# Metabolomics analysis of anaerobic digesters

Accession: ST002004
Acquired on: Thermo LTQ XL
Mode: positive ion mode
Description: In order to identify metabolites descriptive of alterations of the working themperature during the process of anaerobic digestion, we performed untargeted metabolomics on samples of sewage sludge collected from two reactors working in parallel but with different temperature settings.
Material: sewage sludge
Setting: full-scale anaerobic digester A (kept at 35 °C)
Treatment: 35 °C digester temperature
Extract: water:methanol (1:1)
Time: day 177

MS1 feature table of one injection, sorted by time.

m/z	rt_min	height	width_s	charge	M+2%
164.110	1.59	2.1e5	28	-	-
177.043	1.59	1.8e5	47	-	-
181.037	1.59	3.9e4	48	-	-
165.109	1.59	9.9e3	11	-	-
239.149	1.61	6.6e4	50	-	-
105.090	1.61	7.2e3	36	-	-
59.060	1.62	3.8e5	7	-	-
256.175	1.62	3.8e4	52	-	-
336.053	1.65	3.8e4	49	-	-
287.043	1.65	3.5e4	51	-	-
283.035	1.65	1.1e4	11	-	-
733.996	1.65	8.5e3	50	-	-
168.068	1.65	8.1e3	12	-	-
59.060	1.67	4.2e5	6	-	-
179.040	1.67	1.5e5	18	-	-
83.060	1.67	2.3e4	7	-	-
88.063	1.70	1.5e4	40	-	-
714.063	1.70	1.3e4	46	-	-
438.378	1.71	2.2e4	57	-	-
165.113	1.71	1.1e4	16	-	-
496.420	1.73	9.4e3	53	-	-
60.044	1.74	2.3e5	5	-	-
305.157	1.74	7.4e3	13	-	-
526.430	1.76	1.4e4	23	-	-
114.091	1.76	1.3e4	6	-	-
81.044	1.76	9.4e3	43	-	-
59.060	1.77	3.4e5	5	-	-
232.044	1.79	1.0e4	9	-	-
261.130	1.80	1.9e4	20	-	-
136.061	1.80	1.5e4	9	-	-
88.063	1.80	8.0e3	7	-	-
79.989	1.83	3.2e5	13	-	-
130.159	1.83	9.0e3	6	-	-
64.015	1.85	2.2e5	7	-	-
124.086	1.87	1.6e4	25	-	-
397.294	1.87	1.0e4	33	-	-
82.052	1.88	9.7e3	31	-	-
240.152	1.88	9.2e3	29	-	-
634.452	1.88	8.3e3	23	-	-
79.989	1.90	3.4e5	6	-	-
64.015	1.93	2.4e5	8	-	-
111.066	1.93	1.2e4	18	-	-
81.987	1.99	1.8e4	24	-	-
83.060	1.99	1.7e4	10	-	-
64.015	2.00	3.1e5	7	-	-
96.921	2.00	1.4e4	5	-	-
259.115	2.00	1.0e4	22	-	-
286.108	2.00	7.5e3	7	-	-
252.114	2.02	9.0e3	15	-	-
60.044	2.03	2.6e5	14	-	-
228.178	2.03	8.9e3	28	-	-
219.122	2.05	1.1e4	45	-	-
285.228	2.07	7.5e3	18	-	-
59.060	2.08	2.8e5	9	-	-
88.075	2.08	1.7e5	6	-	-
159.043	2.10	7.0e4	14	-	-
227.175	2.10	5.4e4	26	-	-
118.086	2.10	1.6e4	41	-	-
268.097	2.10	1.1e4	11	-	-
96.921	2.11	1.6e4	11	-	-
124.087	2.11	1.2e4	7	-	-
60.044	2.16	3.0e5	9	-	-
64.015	2.17	3.1e5	9	-	-
165.113	2.17	9.5e3	11	-	-
283.175	2.19	1.7e4	23	-	-
254.159	2.19	1.6e4	36	-	-
136.061	2.20	1.0e5	12	-	-
159.043	2.20	9.4e4	9	-	-
83.060	2.20	2.5e4	17	-	-
377.326	2.20	7.4e3	9	-	-
252.104	2.27	1.8e4	24	-	-
252.115	2.27	1.6e4	12	-	-
252.103	2.27	1.5e4	6	-	-
286.105	2.27	8.2e3	29	-	-
136.061	2.28	1.5e5	5	-	-
59.060	2.30	2.8e5	13	-	-
145.097	2.30	5.1e4	28	-	-
274.279	2.30	8.3e3	9	-	-
268.097	2.31	1.5e4	11	-	-
128.070	2.31	1.3e4	21	-	-
64.015	2.33	3.2e5	9	-	-
88.075	2.36	2.1e5	17	-	-
60.044	2.37	3.1e5	6	-	-
96.922	2.37	1.1e4	5	-	-
165.113	2.37	9.8e3	5	-	-
253.106	2.39	1.4e4	30	-	-
371.298	2.39	8.1e3	26	-	-
159.043	2.41	9.3e4	9	-	-
136.061	2.42	1.9e5	5	-	-
300.201	2.42	3.7e4	46	-	-
213.054	2.44	1.0e4	33	-	-
60.044	2.45	2.9e5	6	-	-
88.075	2.45	2.2e5	6	-	-
269.107	2.45	7.3e4	41	-	-
286.123	2.45	7.4e3	12	-	-
59.060	2.47	3.2e5	15	-	-
268.097	2.47	1.5e4	40	-	-
60.044	2.48	3.2e5	11	-	-
112.895	2.48	1.0e4	8	-	-
105.042	2.48	1.0e4	22	-	-
80.948	2.48	8.1e3	29	-	-
114.091	2.50	1.1e4	7	-	-
159.043	2.51	9.8e4	7	-	-
96.921	2.51	1.4e4	6	-	-
269.101	2.51	1.2e4	35	-	-
274.267	2.51	9.1e3	11	-	-
268.109	2.53	1.4e4	9	-	-
252.114	2.53	1.4e4	12	-	-
286.120	2.53	1.1e4	22	-	-
286.107	2.53	1.1e4	17	-	-
79.988	2.53	1.0e4	16	-	-
103.955	2.53	7.7e3	16	-	-
59.060	2.54	2.6e5	4	-	-
199.180	2.54	7.9e3	15	-	-
270.108	2.54	7.7e3	14	-	-
64.015	2.56	3.2e5	6	-	-
148.096	2.56	3.9e4	25	-	-
165.113	2.56	9.2e3	5	-	-
200.902	2.58	2.3e4	51	-	-
81.044	2.61	7.9e3	36	-	-
60.044	2.64	3.3e5	11	-	-
59.060	2.64	2.9e5	7	-	-
114.091	2.64	1.3e4	53	-	-
274.280	2.64	9.0e3	14	-	-
88.075	2.67	2.3e5	16	-	-
326.067	2.67	7.8e3	55	-	-
64.015	2.68	3.6e5	10	-	-
137.045	2.68	3.5e5	5	-	-
59.060	2.68	2.9e5	10	-	-
268.109	2.68	1.3e4	18	-	-
96.922	2.68	7.6e3	6	-	-
64.015	2.73	3.0e5	6	-	-
140.001	2.73	7.9e3	94	-	-
96.921	2.75	1.5e4	11	-	-
199.180	2.75	9.6e3	12	-	-
415.323	2.75	9.3e3	10	-	-
286.106	2.76	9.5e3	4	-	-
60.044	2.79	3.2e5	4	1	-
137.045	2.81	3.3e5	6	-	-
231.170	2.81	9.3e3	6	-	-
82.052	2.81	7.4e3	52	-	-
164.110	2.82	1.8e5	87	-	-
69.044	2.85	1.2e5	18	-	-
96.921	2.85	1.1e4	20	-	-
268.110	2.85	1.0e4	11	-	-
88.075	2.87	2.5e5	14	-	-
165.113	2.87	1.0e4	22	-	-
59.060	2.88	3.2e5	4	-	-
136.061	2.88	2.5e5	13	-	-
198.922	2.88	7.7e3	33	-	-
60.044	2.92	3.5e5	12	-	-
142.016	2.92	7.3e4	98	-	-
139.050	2.93	1.1e4	28	-	-
356.352	2.93	8.3e3	44	-	-
138.049	2.95	1.1e4	30	-	-
64.015	2.96	3.6e5	4	-	-
83.060	2.96	2.9e4	46	-	-
105.042	2.96	1.5e4	21	-	-
274.279	2.96	1.0e4	25	-	-
112.895	2.96	9.2e3	46	-	-
152.959	2.98	1.0e4	4	-	-
137.065	2.98	8.6e3	45	-	-
59.060	2.99	2.9e5	17	-	-
124.087	3.01	1.1e4	13	-	-
114.091	3.01	9.3e3	9	-	-
325.073	3.04	9.2e3	7	-	-
286.120	3.05	1.6e4	27	-	-
286.106	3.05	1.1e4	17	-	-
274.267	3.05	9.8e3	12	-	-
144.982	3.07	2.0e5	40	-	-
290.269	3.09	8.5e4	72	-	-
159.043	3.10	1.2e5	15	-	-
286.107	3.10	1.4e4	17	-	-
274.281	3.10	8.5e3	26	-	-
350.326	3.10	8.4e3	23	-	-
79.029	3.10	7.3e3	4	-	-
60.044	3.12	4.0e5	10	-	-
59.060	3.12	3.4e5	13	-	-
136.061	3.13	2.6e5	20	-	-
74.096	3.13	4.1e4	54	-	-
130.159	3.13	1.4e4	6	-	-
111.066	3.16	3.6e4	66	-	-
114.091	3.16	1.3e4	32	-	-
88.075	3.19	2.7e5	14	-	-
69.044	3.19	1.6e5	28	1	-
291.272	3.19	1.6e4	32	-	-
81.044	3.19	8.2e3	7	-	-
181.027	3.23	1.3e4	62	-	-
122.096	3.23	8.5e3	25	-	-
399.260	3.23	7.3e3	20	-	-
83.060	3.24	2.7e4	11	-	-
60.044	3.26	3.8e5	5	-	-
558.436	3.27	1.1e4	20	-	-
165.113	3.29	1.0e4	10	-	-
105.042	3.29	1.0e4	20	-	-
81.988	3.30	3.5e4	73	-	-
344.228	3.32	2.7e4	58	-	-
274.278	3.32	1.2e4	13	-	-
213.054	3.32	1.1e4	32	-	-
274.269	3.36	1.2e4	8	-	-
89.079	3.36	7.4e3	40	-	-
207.043	3.36	7.4e3	38	-	-
152.959	3.40	1.2e4	7	-	-
64.015	3.41	3.4e5	7	-	-
88.075	3.43	2.7e5	4	-	-
83.060	3.43	3.2e4	27	-	-
286.122	3.44	1.1e4	34	-	-
103.955	3.44	8.0e3	36	-	-
88.075	3.46	2.6e5	7	-	-
165.113	3.47	9.3e3	14	-	-
141.065	3.47	7.8e3	17	-	-
59.060	3.49	2.7e5	5	-	-
118.086	3.49	1.8e4	31	-	-
713.068	3.49	8.6e3	7	-	-
263.010	3.50	1.5e4	46	-	-
195.122	3.52	1.9e4	7	-	-
105.042	3.52	1.2e4	12	-	-
168.123	3.52	7.7e3	10	-	-
60.044	3.53	3.5e5	6	-	-
59.060	3.57	2.9e5	7	-	-
124.087	3.58	9.0e3	9	-	-
64.015	3.60	4.0e5	6	1	-
60.044	3.61	3.5e5	3	-	-
274.279	3.61	1.3e4	18	-	-
79.991	3.61	7.4e3	7	-	-
81.988	3.63	3.6e4	19	-	-
268.097	3.63	1.2e4	14	-	-
60.044	3.64	3.4e5	4	-	-
59.060	3.64	2.4e5	5	-	-
326.047	3.64	1.1e4	13	-	-
81.044	3.64	7.6e3	30	-	-
64.015	3.67	3.0e5	4	-	-
286.121	3.67	9.7e3	6	-	-
391.284	3.67	8.6e3	33	-	-
225.054	3.69	6.4e4	111	-	-
269.088	3.69	2.6e4	31	-	-
286.107	3.71	8.4e3	4	-	-
164.110	3.72	1.7e5	19	-	-
60.044	3.75	3.8e5	10	-	-
96.921	3.75	1.0e4	20	-	-
251.069	3.75	1.0e4	20	-	-
316.321	3.75	9.1e3	5	-	-
81.044	3.77	9.5e3	18	-	-
88.075	3.80	3.1e5	6	-	-
111.066	3.80	1.8e4	7	-	-
59.060	3.81	2.8e5	12	1	-
164.110	3.81	1.7e5	6	-	-
69.044	3.81	1.5e5	14	-	-
114.091	3.86	1.0e4	15	-	-
60.044	3.88	3.7e5	5	-	-
88.075	3.88	2.9e5	6	-	-
274.279	3.91	1.3e4	25	-	-
274.266	3.91	1.1e4	22	-	-
267.172	3.91	7.8e3	9	-	-
244.190	3.92	6.3e4	10	1	-
88.075	3.94	3.0e5	7	-	-
226.180	3.94	1.5e4	23	-	-
60.044	3.97	3.4e5	4	-	-
144.982	3.97	2.1e5	10	-	-
112.895	3.97	1.2e4	26	-	-
80.993	3.97	9.5e3	41	-	-
164.110	4.00	1.6e5	10	-	-
136.061	4.00	2.4e4	27	-	-
88.075	4.03	2.9e5	5	-	-
59.060	4.03	2.5e5	6	-	-
330.336	4.05	1.7e4	32	-	-
408.369	4.05	7.7e3	16	-	-
88.075	4.08	2.9e5	7	1	-
69.044	4.08	1.6e5	9	-	-
152.959	4.08	1.3e4	8	-	-
388.254	4.09	1.9e4	61	-	-
325.073	4.09	7.5e3	12	-	-
88.075	4.11	2.9e5	8	1	-
274.267	4.11	1.5e4	21	-	-
111.066	4.11	1.3e4	17	-	-
114.091	4.11	1.2e4	20	-	-
286.120	4.11	1.1e4	35	-	-
286.107	4.11	1.1e4	30	-	-
164.110	4.12	1.7e5	7	-	-
142.016	4.14	7.7e4	72	-	-
74.096	4.16	4.2e4	51	-	-
230.174	4.16	9.6e3	7	-	-
105.042	4.16	9.4e3	8	-	-
320.982	4.16	9.2e3	58	-	-
269.105	4.16	7.6e3	22	-	-
64.015	4.17	3.0e5	4	-	-
144.982	4.19	2.0e5	5	-	-
283.026	4.19	1.6e4	49	-	-
276.280	4.19	9.9e3	18	-	-
286.108	4.20	1.1e4	8	-	-
331.247	4.20	7.5e3	13	-	-
59.060	4.23	3.0e5	6	-	-
164.110	4.23	1.9e5	4	-	-
242.080	4.23	4.3e4	128	-	-
60.044	4.25	3.2e5	5	-	-
216.159	4.25	8.6e3	12	-	-
69.044	4.26	1.6e5	11	-	-
59.060	4.30	3.2e5	6	-	-
300.053	4.30	2.4e4	63	-	-
131.081	4.30	7.5e3	43	-	-
276.280	4.30	7.4e3	5	-	-
144.982	4.33	2.6e5	8	-	-
105.042	4.33	1.4e4	29	-	-
432.279	4.33	1.3e4	22	-	-
199.180	4.33	1.0e4	17	-	-
141.033	4.33	7.7e3	6	-	-
210.079	4.34	9.0e3	20	-	-
60.044	4.36	3.3e5	9	-	-
162.946	4.36	1.9e4	15	-	-
286.105	4.36	1.2e4	18	-	-
274.268	4.39	9.2e3	6	-	-
286.123	4.39	7.7e3	12	-	-
144.982	4.40	2.8e5	6	-	-
164.110	4.40	2.2e5	24	-	-
199.038	4.40	1.2e4	94	-	-
88.075	4.42	3.2e5	6	-	-
159.043	4.42	1.7e5	70	-	-
268.097	4.42	1.9e4	4	-	-
276.280	4.42	1.2e4	10	-	-
286.107	4.42	1.2e4	18	-	-
274.280	4.43	1.4e4	24	-	-
143.081	4.43	1.2e4	28	-	-
459.350	4.43	7.9e3	14	-	-
195.122	4.45	2.5e4	6	-	-
83.060	4.45	2.2e4	20	-	-
391.284	4.45	1.2e4	7	-	-
82.052	4.45	7.4e3	8	-	-
59.060	4.47	3.4e5	10	-	-
370.295	4.47	3.0e4	166	-	-
179.972	4.47	2.3e4	66	-	-
328.321	4.47	1.4e4	99	-	-
165.113	4.47	1.4e4	22	-	-
286.106	4.47	1.4e4	12	-	-
81.044	4.47	1.0e4	18	-	-
64.015	4.47	8.9e3	13	-	-
324.885	4.47	7.7e3	13	-	-
182.948	4.50	1.4e4	13	-	-
112.895	4.50	1.3e4	19	-	-
144.982	4.51	2.6e5	4	-	-
259.107	4.51	1.5e4	43	-	-
227.127	4.51	7.7e3	21	-	-
103.955	4.53	1.4e4	8	-	-
302.305	4.56	2.1e4	123	-	-
280.036	4.56	7.6e3	64	-	-
386.238	4.59	7.6e3	34	-	-
141.032	4.60	1.1e4	59	-	-
60.044	4.62	3.6e5	11	-	-
59.060	4.62	3.0e5	5	-	-
88.075	4.62	2.9e5	9	-	-
105.042	4.63	1.3e4	18	-	-
64.015	4.65	3.6e5	5	-	-
213.054	4.65	1.2e4	64	-	-
177.032	4.67	3.9e4	77	-	-
59.060	4.68	3.2e5	3	-	-
303.956	4.68	1.0e4	10	-	-
60.044	4.71	3.2e5	5	-	-
268.098	4.71	1.2e4	7	-	-
171.149	4.74	5.1e4	114	-	-
144.982	4.76	3.4e5	17	-	-
103.955	4.76	7.3e3	9	-	-
60.044	4.77	3.7e5	6	1	-
59.060	4.77	3.1e5	11	-	-
88.075	4.77	2.8e5	8	-	-
168.123	4.77	8.8e3	15	-	-
161.092	4.77	8.4e3	25	-	-
496.420	4.77	8.1e3	25	-	-
69.044	4.79	1.8e5	11	-	-
152.959	4.79	1.7e4	6	-	-
96.921	4.79	1.4e4	13	-	-
60.044	4.80	3.3e5	7	1	-
274.266	4.80	1.3e4	31	1	-
286.106	4.82	1.1e4	21	-	-
59.060	4.84	2.9e5	5	1	-
274.279	4.84	2.2e4	8	-	-
64.015	4.85	4.0e5	6	-	-
144.982	4.87	3.4e5	7	-	-
112.050	4.93	3.6e5	7	-	-
269.080	4.93	4.2e4	78	-	-
195.122	4.94	1.2e4	9	-	-
372.347	4.94	9.0e3	13	-	-
112.896	4.96	9.6e3	5	-	-
88.075	4.97	2.8e5	8	-	-
268.099	4.97	1.1e4	5	-	-
111.066	4.99	3.5e4	28	-	-
288.118	4.99	1.1e4	16	-	-
286.106	5.01	1.5e4	32	-	-
60.044	5.04	3.3e5	6	-	-
284.222	5.04	7.8e3	50	-	-
59.060	5.05	3.5e5	14	-	-
415.324	5.05	1.1e4	47	-	-
105.953	5.05	8.5e3	14	-	-
144.982	5.07	3.6e5	8	-	-
69.044	5.08	1.9e5	14	-	-
152.959	5.08	2.1e4	4	-	-
432.280	5.10	1.3e4	38	-	-
103.955	5.10	1.0e4	17	-	-
59.060	5.11	3.4e5	6	-	-
414.321	5.11	3.0e4	225	-	-
274.267	5.13	3.9e4	18	-	-
274.280	5.13	2.8e4	4	-	-
